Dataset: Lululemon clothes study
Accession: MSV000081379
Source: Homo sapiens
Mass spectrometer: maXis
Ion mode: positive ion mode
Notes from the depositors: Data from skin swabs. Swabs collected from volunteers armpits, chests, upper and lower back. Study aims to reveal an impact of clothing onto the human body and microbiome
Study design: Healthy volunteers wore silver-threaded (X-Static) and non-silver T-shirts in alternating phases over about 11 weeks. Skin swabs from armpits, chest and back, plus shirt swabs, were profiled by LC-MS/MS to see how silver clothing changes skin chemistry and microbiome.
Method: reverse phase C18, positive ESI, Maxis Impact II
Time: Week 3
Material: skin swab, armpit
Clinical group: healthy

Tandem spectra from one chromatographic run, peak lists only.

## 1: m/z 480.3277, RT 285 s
91.0563, int 8
95.0395, int 8
99.0806, int 8
100.0406, int 8
132.0829, int 7
145.1015, int 15
152.0790, int 7
161.0941, int 8
161.1320, int 7
164.0038, int 8
165.0536, int 7
192.0714, int 7
220.1776, int 8
230.1640, int 9
255.1819, int 7
360.0415, int 7
396.1486, int 9
480.3296, int 100

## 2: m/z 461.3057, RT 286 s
144.1040, int 9
155.1146, int 11
193.1132, int 8
199.1483, int 8
220.2130, int 8
235.0019, int 12
245.1626, int 8
278.2353, int 9
293.1695, int 9
332.2148, int 9
383.3203, int 8
390.0756, int 10
395.1660, int 9
397.0486, int 8
398.9756, int 8
424.2284, int 9
430.3001, int 8
461.3066, int 100

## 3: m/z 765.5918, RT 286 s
129.0970, int 6
190.0865, int 5
233.1282, int 5
260.2350, int 8
263.2680, int 6
278.2540, int 8
280.2603, int 46
281.2396, int 5
281.3499, int 6
298.2703, int 11
316.2842, int 100
317.2843, int 22
318.2856, int 9
319.1870, int 5
529.3028, int 7
550.2800, int 7
657.8488, int 5
765.5922, int 9

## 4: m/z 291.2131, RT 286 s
99.0796, int 44
100.0844, int 32
110.0742, int 30
137.1357, int 30
146.1071, int 30
157.1035, int 34
157.1213, int 100
198.1385, int 53
214.1614, int 34
232.1769, int 43
235.0813, int 31
253.1979, int 48
254.1712, int 39
254.1963, int 68
255.2003, int 43
271.2040, int 52
272.2057, int 64
291.2164, int 32

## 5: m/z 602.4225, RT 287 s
95.0901, int 3
197.1877, int 3
227.1350, int 3
248.2330, int 4
250.2525, int 9
251.2506, int 3
263.2588, int 3
278.2512, int 3
280.2622, int 36
281.2663, int 12
298.2721, int 15
299.2740, int 3
316.2839, int 100
317.2863, int 25
318.2880, int 4
333.1690, int 3
587.3313, int 3
599.3403, int 3

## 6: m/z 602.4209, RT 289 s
192.0694, int 14
207.0616, int 14
243.1410, int 13
250.2537, int 15
272.2546, int 21
280.2629, int 49
281.2638, int 28
298.2741, int 33
299.0547, int 14
299.2785, int 18
316.2844, int 100
317.2881, int 33
334.1538, int 17
505.9992, int 16
513.8465, int 14
528.8929, int 14
542.7358, int 22
600.3420, int 15

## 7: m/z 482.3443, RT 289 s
99.0916, int 5
101.0608, int 14
107.0872, int 8
109.0637, int 6
144.1007, int 9
147.1149, int 8
151.0768, int 6
155.1103, int 6
173.1307, int 9
175.1490, int 5
204.1157, int 5
219.1425, int 6
314.1915, int 6
423.6850, int 7
463.9078, int 5
467.1993, int 6
467.3179, int 6
482.3484, int 100

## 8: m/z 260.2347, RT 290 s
101.0613, int 9
113.0609, int 19
115.0671, int 10
155.1051, int 6
159.1013, int 5
160.1077, int 6
161.1223, int 5
165.1384, int 6
167.1380, int 6
169.1238, int 6
176.0724, int 6
177.0515, int 6
184.1216, int 4
214.9847, int 5
220.0984, int 6
223.1659, int 5
224.1288, int 4
260.2371, int 100

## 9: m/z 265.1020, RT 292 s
99.0435, int 6
103.0631, int 10
148.9861, int 7
169.1005, int 6
181.1182, int 8
188.1508, int 5
189.1612, int 6
203.1738, int 7
219.0979, int 5
240.2304, int 6
245.7342, int 5
246.7530, int 3
247.2350, int 6
249.0765, int 4
249.1449, int 8
249.1802, int 6
265.1030, int 100

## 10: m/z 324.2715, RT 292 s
98.9892, int 6
115.1112, int 48
115.1376, int 4
117.0919, int 12
147.1178, int 4
167.1071, int 4
173.1528, int 43
174.1537, int 4
175.1300, int 4
181.1236, int 4
189.0561, int 4
193.1424, int 6
231.1964, int 7
279.1337, int 4
307.1219, int 5
307.2479, int 100
308.2516, int 39
309.2530, int 6

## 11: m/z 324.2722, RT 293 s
83.0117, int 5
98.9841, int 27
109.1007, int 6
115.1119, int 45
116.1156, int 6
125.0590, int 6
165.0874, int 5
173.1524, int 41
174.1560, int 8
174.9906, int 7
175.1328, int 8
175.1593, int 7
231.2000, int 7
251.0016, int 11
251.0954, int 5
307.2480, int 100
308.2531, int 19
318.1678, int 6

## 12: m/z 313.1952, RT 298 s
109.0654, int 13
125.0876, int 9
138.0959, int 7
149.0573, int 16
175.0982, int 9
177.1597, int 7
223.1277, int 11
231.0592, int 8
232.1897, int 13
240.1064, int 10
243.1183, int 9
259.2061, int 10
271.1505, int 7
294.2751, int 12
295.1917, int 13
304.1340, int 11
310.2772, int 7
313.1970, int 100
